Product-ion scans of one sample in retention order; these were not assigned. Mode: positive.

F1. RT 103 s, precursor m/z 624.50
135.0026 67
162.0498 42
191.0395 49
196.8643 35
203.0528 100
216.9218 88
226.9507 63
254.8215 72
256.8193 86
258.8160 42
270.9779 43
355.0705 61
432.6921 38
610.1807 60

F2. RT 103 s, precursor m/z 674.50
135.0027 35
162.0503 20
191.0396 26
203.0527 100
216.9222 52
219.0270 20
226.9507 37
254.8259 33
256.8193 37
270.9757 36
383.1127 22
420.8779 21
488.6522 34
657.2351 19

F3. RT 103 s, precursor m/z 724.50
191.0426 13
203.0533 100
216.9240 26
218.9226 12
219.0278 24
226.9510 21
256.8197 14
270.9784 20
372.7381 11
383.1172 30
430.7008 12
548.6108 13
550.5992 15
714.6808 12

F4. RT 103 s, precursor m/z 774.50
203.0514 100
216.9223 17
219.0251 20
270.9759 17
383.1144 35
430.6965 21
432.6926 19
490.6504 21
548.6080 18
604.5739 23
606.5726 25
608.5645 27
664.5328 20
666.5294 23

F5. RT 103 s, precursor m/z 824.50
191.0385 16
203.0526 100
219.0263 27
383.1155 55
488.6552 20
546.6099 17
664.5331 22
666.5388 24
668.5326 16
726.6759 16
780.4528 19
782.4478 19
784.4349 18
786.4412 16

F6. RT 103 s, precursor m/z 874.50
203.0529 100
219.0268 27
383.1135 55
680.5094 28
682.4965 27
765.7468 26
780.4425 48
782.4461 37
854.5984 38
856.5881 28
858.6145 35
858.7072 26
864.6570 30
869.6686 28

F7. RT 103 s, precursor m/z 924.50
203.0536 100
219.0273 30
383.1161 87
550.6047 19
738.6583 21
756.6646 17
770.6179 21
782.4438 21
798.4178 25
800.4099 18
834.4977 18
884.7027 18
906.5939 24
915.6479 22

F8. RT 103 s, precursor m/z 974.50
203.0530 87
383.1151 55
778.4578 48
780.4386 89
782.4448 100
784.4391 80
786.4392 43
796.4193 57
798.4229 53
800.4210 57
844.5684 43
884.6677 48
958.3125 50
968.5817 42

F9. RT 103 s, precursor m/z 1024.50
203.0525 100
383.1166 65
778.4469 45
780.4401 97
782.4518 40
784.4467 75
796.4408 57
798.4102 56
904.6289 44
958.5184 44
1007.5335 41
1008.2579 46
1008.6690 41
1010.4050 45

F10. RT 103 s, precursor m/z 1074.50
203.0528 100
219.0272 43
383.1120 81
782.4515 50
784.4462 51
887.5618 42
890.5807 44
891.5484 43
1033.5406 44
1058.5032 50
1060.5532 41
1064.4624 50
1066.6056 41
1070.5856 45

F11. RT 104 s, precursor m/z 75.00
55.0540 4
57.0592 2
58.0653 10
59.0602 60
59.8626 5
60.0443 100
61.0411 26
69.0451 4
70.0656 7
72.0819 3

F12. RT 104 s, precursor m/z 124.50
55.0534 28
58.0641 92
59.0705 29
60.0432 47
61.0399 15
70.0639 100
72.0794 41
80.9475 18
82.0254 11
84.0431 24
104.1058 17
114.0645 27
116.0703 21
118.0860 84

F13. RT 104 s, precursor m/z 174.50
59.0617 28
60.0815 16
70.0657 67
80.9482 30
84.0814 24
85.0290 34
103.0392 25
116.0711 14
118.0869 53
130.0855 16
143.1177 15
157.0971 62
162.1123 100
163.0598 14

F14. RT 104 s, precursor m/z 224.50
80.9467 23
82.9437 9
90.9749 18
127.1217 7
135.0014 9
149.0212 8
157.0950 6
158.9620 9
162.0486 8
191.0380 6
203.0508 100
204.0549 32
205.0607 9
205.1591 15

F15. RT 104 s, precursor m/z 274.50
80.9462 63
82.9434 23
90.9747 14
104.9903 15
135.0022 39
149.0222 55
160.0338 14
162.0493 27
165.0138 15
203.0529 100
204.0561 12
216.9218 11
221.0185 11
225.0348 20

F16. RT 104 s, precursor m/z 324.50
80.9464 32
82.9433 11
90.9752 9
135.0027 41
136.0473 18
138.9063 8
140.0682 8
160.0336 14
162.0497 22
164.9190 10
191.0401 12
203.0529 100
204.0565 11
216.9225 16

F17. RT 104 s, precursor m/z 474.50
80.9466 36
135.0005 64
162.0484 47
191.0392 36
196.8634 32
203.0517 55
216.9212 100
218.9187 34
226.9494 63
254.8214 32
256.8180 38
314.7769 32
341.0157 46
445.1156 49

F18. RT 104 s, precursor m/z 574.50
135.0033 82
162.0497 49
191.0397 48
196.8660 48
203.0524 69
216.9221 81
226.9522 51
254.8244 55
256.8196 100
258.8167 50
270.9782 48
338.9186 47
372.7381 58
374.7304 44

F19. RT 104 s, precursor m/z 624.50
135.0030 74
162.0484 40
191.0398 47
203.0522 100
216.9223 82
226.9515 57
254.8256 56
256.8195 98
270.9773 53
355.0714 46
430.6967 44
432.6922 51
610.1865 52
612.1768 41

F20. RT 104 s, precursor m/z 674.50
135.0015 39
191.0403 37
203.0516 100
216.9211 46
218.9192 23
226.9485 39
232.8980 23
254.8206 42
256.8197 42
258.8168 21
270.9757 33
310.8787 21
372.7349 24
488.6547 31

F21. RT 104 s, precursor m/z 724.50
134.9999 20
191.0383 16
203.0513 100
216.9192 30
219.0248 20
226.9478 19
260.9490 12
270.9725 25
383.1143 29
402.8239 13
548.6104 13
712.6655 14
714.6646 14
720.6143 16

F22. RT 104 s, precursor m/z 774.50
203.0534 100
216.9228 16
219.0279 28
270.9776 18
383.1159 51
430.6976 25
432.6911 21
488.6546 18
490.6556 19
548.6123 19
606.5660 29
608.5662 30
664.5292 17
666.5204 22

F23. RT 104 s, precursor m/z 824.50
203.0535 100
219.0281 22
270.9788 22
383.1181 46
490.6521 19
662.5359 19
666.5368 25
726.4791 19
780.4579 25
782.4438 19
784.4454 22
802.4125 19
804.6143 25
814.6770 22

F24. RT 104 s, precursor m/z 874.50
203.0525 100
219.0280 24
383.1180 59
780.4506 46
782.4379 26
802.6163 23
853.7446 25
854.5195 35
856.7482 28
860.6430 24
864.6144 30
865.6600 29
868.5510 29
872.6393 29

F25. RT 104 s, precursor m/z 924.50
191.0383 26
203.0528 100
383.1157 62
780.6467 26
782.4410 30
784.4449 28
786.4506 27
798.4232 29
873.6016 26
912.7086 31
913.6323 33
916.6349 34
920.5570 29
921.6524 26

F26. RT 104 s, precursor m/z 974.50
203.0514 90
383.1121 32
778.4494 38
780.4387 100
782.4290 75
784.4412 49
796.4248 37
798.4417 33
800.4166 44
836.4934 32
844.5389 29
877.5332 29
954.3096 47
970.5837 35

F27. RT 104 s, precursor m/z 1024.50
203.0524 100
219.0209 31
383.1146 73
778.4525 33
780.4440 39
782.4446 63
784.4415 56
786.4262 27
796.4296 42
798.4164 49
834.5154 28
838.5438 33
1008.6387 36
1018.2781 29

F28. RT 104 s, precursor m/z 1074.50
203.0532 100
383.1160 68
780.4480 37
782.4399 37
832.5416 37
886.5660 36
997.6248 46
1051.6204 39
1054.4346 42
1057.6177 42
1063.7323 40
1067.6720 34
1068.5854 40
1069.5024 53

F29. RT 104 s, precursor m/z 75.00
55.0541 5
56.0496 3
57.0567 2
58.0647 12
59.0594 62
59.8601 3
59.9038 3
60.0433 100
61.0408 26
62.0454 2
70.0641 7
72.0803 3

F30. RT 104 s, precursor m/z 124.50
55.0533 24
56.0488 14
58.0643 100
59.0716 33
60.0434 49
61.0380 16
70.0642 93
72.0798 38
80.9462 19
84.0433 23
104.1055 21
114.0649 24
116.0691 17
118.0856 90

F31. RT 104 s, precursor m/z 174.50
59.0607 19
60.0800 18
70.0642 57
80.9473 23
84.0801 18
85.0277 27
90.9763 14
103.0387 23
116.0707 15
118.0858 44
130.0863 18
143.1175 15
157.0972 57
162.1122 100

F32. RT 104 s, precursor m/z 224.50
80.9469 20
82.9438 11
90.9754 19
104.9919 5
127.1217 6
135.0012 11
149.0248 8
157.0984 7
158.9637 6
162.0494 6
203.0520 100
204.0569 23
205.0589 7
205.1590 12

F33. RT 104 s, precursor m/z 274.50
80.9476 76
82.9450 27
90.9765 16
104.9926 20
135.0035 44
140.0684 14
149.0233 68
158.9651 13
160.0344 19
162.0507 31
165.0143 16
203.0536 100
216.9235 14
225.0352 18

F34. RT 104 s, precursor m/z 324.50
80.9479 26
82.9448 9
135.0033 46
136.0480 17
138.9048 10
140.0682 8
158.9648 8
160.0349 10
162.0513 18
164.9205 11
191.0421 12
203.0533 100
204.0566 11
216.9228 16

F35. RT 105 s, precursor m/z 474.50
80.9462 40
135.0015 67
162.0493 36
196.8634 32
198.8605 36
203.0491 42
216.9204 100
218.9174 36
226.9507 61
254.8215 35
256.8197 44
314.7748 45
341.0148 47
445.1180 40

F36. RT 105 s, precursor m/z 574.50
135.0031 100
162.0520 60
191.0405 48
196.8657 52
198.8636 57
203.0509 80
216.9226 83
226.9536 47
254.8251 58
256.8199 89
260.9499 55
270.9793 60
338.9210 45
372.7374 49

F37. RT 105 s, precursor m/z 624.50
135.0020 72
191.0400 35
203.0527 100
216.9212 77
226.9496 40
254.8218 53
256.8207 73
270.9731 45
355.0687 33
430.6945 37
432.6954 37
610.1905 65
611.1902 53
612.1920 35

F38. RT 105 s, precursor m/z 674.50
135.0004 27
191.0380 14
203.0507 100
216.9212 36
219.0255 15
226.9489 23
254.8219 20
256.8198 32
270.9753 20
314.7799 14
372.7370 15
383.1088 25
400.8267 16
488.6529 19

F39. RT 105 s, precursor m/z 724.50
135.0005 24
191.0375 14
203.0505 100
216.9219 32
219.0256 24
226.9523 16
256.8188 15
260.9458 17
270.9766 28
383.1137 43
480.8443 13
528.7684 14
548.6093 16
704.6574 13

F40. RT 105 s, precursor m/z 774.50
135.0004 24
203.0506 100
270.9758 26
383.1133 29
430.6896 34
432.6860 27
488.6533 32
546.6096 25
604.5651 32
606.5643 38
608.5610 33
664.5233 38
666.5280 32
724.4819 26

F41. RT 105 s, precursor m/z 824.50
135.0038 18
203.0535 100
219.0262 25
270.9774 24
383.1167 35
490.6525 20
548.6165 26
628.7220 19
664.5298 20
666.5342 19
780.4480 17
782.4553 32
802.4005 18
806.6357 18

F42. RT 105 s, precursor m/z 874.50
203.0519 100
219.0243 30
383.1142 53
696.6366 21
746.6509 22
780.4482 40
782.4397 39
784.4449 23
794.4384 22
806.5991 28
832.5861 24
856.5768 21
858.6664 35
866.6224 25

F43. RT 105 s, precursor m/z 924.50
203.0528 100
219.0269 33
383.1135 68
608.5796 22
786.4499 22
798.4218 37
800.4176 22
904.5317 23
904.6858 29
906.5833 31
909.7084 26
914.5933 24
916.6320 21
920.7242 21

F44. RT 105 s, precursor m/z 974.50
203.0514 100
219.0269 23
383.1120 79
774.6116 24
780.4380 30
782.4487 36
784.4382 30
786.4330 19
796.4097 55
798.4137 32
800.4171 25
836.4995 21
860.6760 20
964.5342 23

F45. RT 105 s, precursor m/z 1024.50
203.0513 63
383.1191 49
778.4549 46
780.4420 100
782.4481 83
784.4494 75
786.4214 69
796.4097 36
798.4201 40
1003.6267 53
1005.6624 41
1009.6234 35
1020.6152 49
1022.7136 37

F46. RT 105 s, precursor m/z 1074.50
203.0535 100
219.0284 46
383.1173 75
780.4478 71
782.4490 58
784.4415 70
934.6229 50
1051.5364 53
1053.3787 53
1057.5490 43
1060.4500 45
1067.9618 46
1072.3783 42
1074.5004 44

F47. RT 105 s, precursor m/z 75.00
55.0522 4
56.0484 3
57.0564 5
58.0654 6
59.0595 50
59.8611 3
60.0436 100
61.0400 16
70.0640 5
72.0778 2

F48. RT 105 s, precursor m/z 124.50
55.0536 22
58.0643 74
59.0715 20
60.0443 48
61.0402 15
70.0643 78
72.0804 39
80.9464 23
84.0431 22
104.1066 22
114.0652 29
116.0695 18
118.0852 100
119.0874 13

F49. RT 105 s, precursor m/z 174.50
59.0603 22
60.0797 16
70.0641 51
80.9464 25
84.0797 15
85.0271 33
103.0380 15
116.0694 15
118.0845 49
130.0842 17
143.1157 15
145.0463 16
157.0960 59
162.1105 100

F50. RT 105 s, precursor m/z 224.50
80.9469 19
82.9439 8
90.9758 17
104.9908 5
127.1231 5
135.0031 13
157.0980 9
158.9640 6
162.0498 6
191.0411 5
203.0529 100
204.0577 19
205.0625 6
205.1583 12

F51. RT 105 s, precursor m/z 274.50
80.9466 67
82.9436 24
90.9754 17
104.9906 19
135.0024 49
140.0672 12
149.0230 75
160.0344 16
162.0488 27
165.0140 16
203.0530 100
216.9247 14
225.0357 21
226.9520 11

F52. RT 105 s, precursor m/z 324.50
80.9485 33
82.9453 12
90.9774 8
135.0032 51
136.0475 17
138.9064 8
158.9638 8
160.0341 10
162.0500 17
164.9219 7
191.0388 12
203.0532 100
204.0568 13
216.9225 16

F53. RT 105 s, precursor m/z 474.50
80.9473 38
135.0034 81
162.0513 45
191.0412 42
196.8659 37
203.0526 49
216.9230 100
218.9200 35
226.9529 64
256.8224 49
312.7847 33
314.7773 45
341.0201 45
445.1240 53

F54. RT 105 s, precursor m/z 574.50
135.0027 100
162.0511 37
191.0416 34
196.8656 47
198.8623 50
203.0522 59
216.9234 77
226.9505 56
254.8233 48
256.8191 62
260.9498 49
270.9759 59
372.7379 47
374.7351 30

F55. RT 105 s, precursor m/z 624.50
135.0028 85
162.0497 35
191.0406 39
203.0518 90
216.9213 79
226.9508 45
254.8204 63
256.8205 100
258.8173 41
270.9742 41
355.0685 47
430.6968 42
432.6950 38
610.1809 68

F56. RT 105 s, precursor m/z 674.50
135.0010 63
191.0390 29
203.0525 100
216.9223 67
218.9191 27
219.0250 25
226.9494 40
254.8243 31
256.8205 53
270.9774 48
304.9755 24
383.1183 25
488.6541 36
492.6517 24

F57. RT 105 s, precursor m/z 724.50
135.0032 22
191.0412 15
203.0518 100
216.9224 23
219.0249 19
226.9524 16
232.8983 12
256.8219 11
270.9787 21
383.1148 34
400.8285 12
432.6927 13
548.6110 12
550.5997 14

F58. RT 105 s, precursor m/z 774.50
203.0536 100
219.0268 26
270.9775 21
383.1131 39
430.6965 23
432.6920 24
488.6560 26
546.6189 21
548.6069 24
550.6069 23
604.5812 22
606.5773 36
608.5669 27
666.5283 24

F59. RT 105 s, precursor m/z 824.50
135.0010 19
203.0523 100
219.0265 23
270.9748 17
383.1167 52
548.6068 18
550.6138 18
662.5331 17
664.5291 27
666.5219 25
668.5302 17
716.6557 16
780.4543 25
782.4389 25

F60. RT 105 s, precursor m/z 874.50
203.0530 100
383.1176 54
712.7095 27
780.4443 34
782.4382 52
784.4331 27
852.5126 23
854.5662 34
854.7697 22
856.5417 33
858.5438 31
858.6542 22
860.5759 26
868.7410 24

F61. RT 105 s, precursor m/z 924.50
203.0515 100
383.1134 59
688.6534 40
728.6675 36
758.6177 26
782.4399 40
784.4410 31
786.4372 33
796.4227 33
798.4128 43
904.7014 32
906.5507 38
910.6394 26
912.6310 27

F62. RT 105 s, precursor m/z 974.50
203.0536 100
219.0291 34
383.1167 68
780.4471 54
782.4496 93
784.4304 40
796.4174 52
798.4171 59
800.4111 34
874.6157 34
954.3104 45
956.3384 34
958.3266 42
967.6697 46

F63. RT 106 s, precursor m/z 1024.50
203.0532 75
778.4546 70
780.4503 100
782.4506 70
784.4465 61
786.4279 43
796.4272 57
798.4159 59
800.4239 50
890.5835 44
1002.5279 40
1014.2797 41
1018.2676 40
1022.6057 52

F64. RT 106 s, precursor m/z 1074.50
203.0523 100
383.1139 86
780.4470 55
784.4517 38
870.7246 50
885.5586 42
958.6420 53
1051.5833 53
1055.5310 40
1066.3782 52
1066.5734 52
1071.6052 42
1072.2729 40
1072.4856 65

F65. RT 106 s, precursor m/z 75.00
55.0533 4
56.0502 3
58.0658 7
59.0603 64
59.8640 3
60.0448 100
61.0409 23
69.0458 2
70.0657 7

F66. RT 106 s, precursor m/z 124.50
55.0546 19
58.0655 77
59.0725 29
60.0450 57
70.0659 71
71.0651 11
72.0820 37
80.9485 20
84.0449 23
84.0806 11
104.1085 20
114.0665 24
116.0715 16
118.0878 100

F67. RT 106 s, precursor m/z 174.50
59.0605 18
70.0656 44
80.9480 24
84.0811 15
85.0291 31
90.9771 16
103.0393 25
118.0860 45
130.0867 19
145.0491 15
157.0971 58
162.1114 100
163.0539 18
163.1142 15

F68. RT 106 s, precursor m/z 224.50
80.9479 21
82.9447 8
90.9771 17
127.1239 4
135.0026 15
149.0237 8
157.0964 9
158.9661 8
162.0509 6
191.0409 5
203.0527 100
204.0569 23
205.0617 7
205.1582 15

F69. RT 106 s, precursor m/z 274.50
80.9465 53
82.9438 18
90.9748 11
104.9907 13
135.0010 49
149.0221 70
150.0231 11
160.0332 12
162.0485 21
165.0120 17
203.0512 100
204.0556 12
216.9216 13
225.0341 22

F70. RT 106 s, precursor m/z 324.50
80.9462 40
82.9433 17
90.9746 11
96.9205 8
135.0014 60
136.0470 17
138.9050 9
160.0330 11
162.0484 17
164.9207 10
191.0389 14
203.0518 100
204.0531 10
216.9212 14

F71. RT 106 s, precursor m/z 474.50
80.9472 41
135.0023 99
162.0497 39
196.8653 29
198.8622 40
203.0518 47
216.9232 100
218.9189 42
226.9520 52
256.8212 43
270.9777 33
314.7772 41
341.0200 45
445.1200 49

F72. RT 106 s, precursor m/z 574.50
135.0013 100
150.9747 29
191.0408 35
196.8633 38
198.8614 38
203.0508 56
216.9216 58
226.9519 40
254.8236 50
256.8182 66
260.9475 39
270.9762 53
372.7298 35
374.7329 37

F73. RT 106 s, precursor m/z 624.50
135.0013 98
191.0378 55
203.0523 99
216.9217 77
226.9512 58
254.8227 77
256.8191 100
270.9771 75
355.0694 58
430.6958 64
432.6916 53
610.1797 96
611.1790 58
612.1824 49

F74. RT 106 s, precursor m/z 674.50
135.0009 67
191.0372 32
203.0511 100
216.9201 61
226.9504 46
254.8206 41
256.8195 56
270.9738 59
308.8757 35
315.0017 35
372.7348 34
383.1179 39
430.6958 33
488.6511 60

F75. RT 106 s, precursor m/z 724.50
135.0024 41
191.0412 24
203.0526 100
216.9232 32
219.0277 22
270.9783 42
315.0085 22
372.7419 21
383.1112 38
518.7497 21
546.6156 21
548.6113 25
550.6166 22
570.7474 22

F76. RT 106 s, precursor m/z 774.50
135.0014 28
203.0522 100
383.1153 26
430.6991 29
488.6548 29
490.6503 37
548.6047 31
550.6113 25
604.5659 30
606.5738 40
608.5635 34
664.5222 31
666.5216 36
724.4844 27

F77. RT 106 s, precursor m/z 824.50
203.0516 100
219.0248 31
270.9767 25
383.1142 39
662.5261 24
664.5306 30
666.5153 43
780.4550 26
782.4443 30
784.4476 31
810.7675 25
812.6028 26
816.4354 26
820.5592 26

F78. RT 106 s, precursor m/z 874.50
135.0021 32
203.0523 100
219.0262 29
383.1146 49
680.5030 32
686.6063 42
760.6745 29
780.4417 53
782.4407 50
858.6662 33
862.5674 36
864.5854 28
866.5206 27
872.6575 32

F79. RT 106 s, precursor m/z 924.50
203.0531 100
383.1164 68
548.6078 37
740.6359 38
784.4583 34
786.4491 41
794.6840 40
796.4126 48
798.4224 45
814.6755 43
904.5770 68
906.6368 39
912.7607 35
917.6718 33

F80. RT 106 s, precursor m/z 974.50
203.0525 100
383.1170 43
666.5359 38
778.4637 41
780.4528 66
782.4387 51
784.4525 43
794.4290 41
796.4302 44
798.4196 40
954.3306 38
958.3260 47
958.5637 41
970.5683 41

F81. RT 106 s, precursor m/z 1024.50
203.0508 80
383.1190 62
780.4711 44
782.4424 100
784.4332 52
786.4291 37
796.4139 41
798.4140 41
800.4250 44
842.6501 28
1002.5795 27
1012.3178 26
1016.5608 37
1020.6372 27

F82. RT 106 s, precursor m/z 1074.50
203.0551 100
219.0263 43
383.1182 88
782.4450 63
784.4466 49
798.4156 46
908.4971 53
962.6523 43
1051.4441 70
1053.6141 56
1058.4133 53
1061.5239 44
1064.4596 58
1072.4956 56

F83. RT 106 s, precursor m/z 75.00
55.0551 3
57.0570 3
58.0665 4
59.0601 65
59.8594 3
60.0445 100
61.0412 27
70.0648 5

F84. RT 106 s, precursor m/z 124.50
55.0533 19
58.0642 85
59.0715 28
60.0431 53
60.0790 11
61.0389 14
70.0637 75
72.0793 34
80.9462 23
84.0434 27
104.1055 19
114.0652 20
116.0704 14
118.0848 100

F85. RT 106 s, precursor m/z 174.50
59.0605 20
60.0811 15
70.0656 57
80.9479 29
85.0289 35
90.9769 15
103.0397 33
116.0707 14
118.0870 46
130.0882 16
145.0479 16
157.0969 61
162.1126 100
163.0571 14

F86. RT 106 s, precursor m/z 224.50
80.9475 18
82.9450 9
90.9766 13
135.0033 15
157.0963 5
158.9653 5
162.0492 7
191.0405 4
203.0534 100
204.0566 24
205.0600 6
205.1591 12
217.1949 4
220.1831 4

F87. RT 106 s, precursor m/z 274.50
80.9465 55
82.9438 22
90.9747 15
104.9903 19
135.0010 46
149.0218 75
150.0246 10
160.0331 10
162.0481 19
165.0123 14
203.0515 100
204.0559 15
216.9211 12
225.0338 17

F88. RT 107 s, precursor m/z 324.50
80.9464 33
82.9439 13
90.9755 8
135.0009 60
136.0468 11
138.9043 9
140.0662 8
160.0324 8
162.0486 15
164.9173 9
191.0391 14
203.0520 100
204.0561 11
216.9226 17

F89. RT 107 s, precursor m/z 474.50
80.9475 39
135.0027 100
162.0498 37
196.8654 37
198.8629 33
216.9232 97
218.9201 35
226.9531 53
254.8254 35
256.8218 51
270.9798 33
314.7810 45
341.0182 42
445.1202 44

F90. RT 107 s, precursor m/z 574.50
135.0017 100
191.0393 28
196.8638 40
198.8614 30
203.0509 40
216.9215 40
226.9507 32
254.8244 41
256.8189 51
258.8167 38
260.9499 38
270.9754 47
372.7386 37
374.7350 30

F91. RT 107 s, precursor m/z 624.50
135.0013 100
191.0411 44
203.0528 55
216.9231 66
254.8217 69
256.8208 68
258.8156 42
270.9774 55
355.0681 55
430.7012 44
432.6961 41
610.1838 66
611.1826 55
612.1894 43

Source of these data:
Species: Homo sapiens
Mass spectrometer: TripleTOF 5600+
Run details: method: SWATH positive mode; clinical group: NASH with hepatocellular carcinoma; material: serum
Project: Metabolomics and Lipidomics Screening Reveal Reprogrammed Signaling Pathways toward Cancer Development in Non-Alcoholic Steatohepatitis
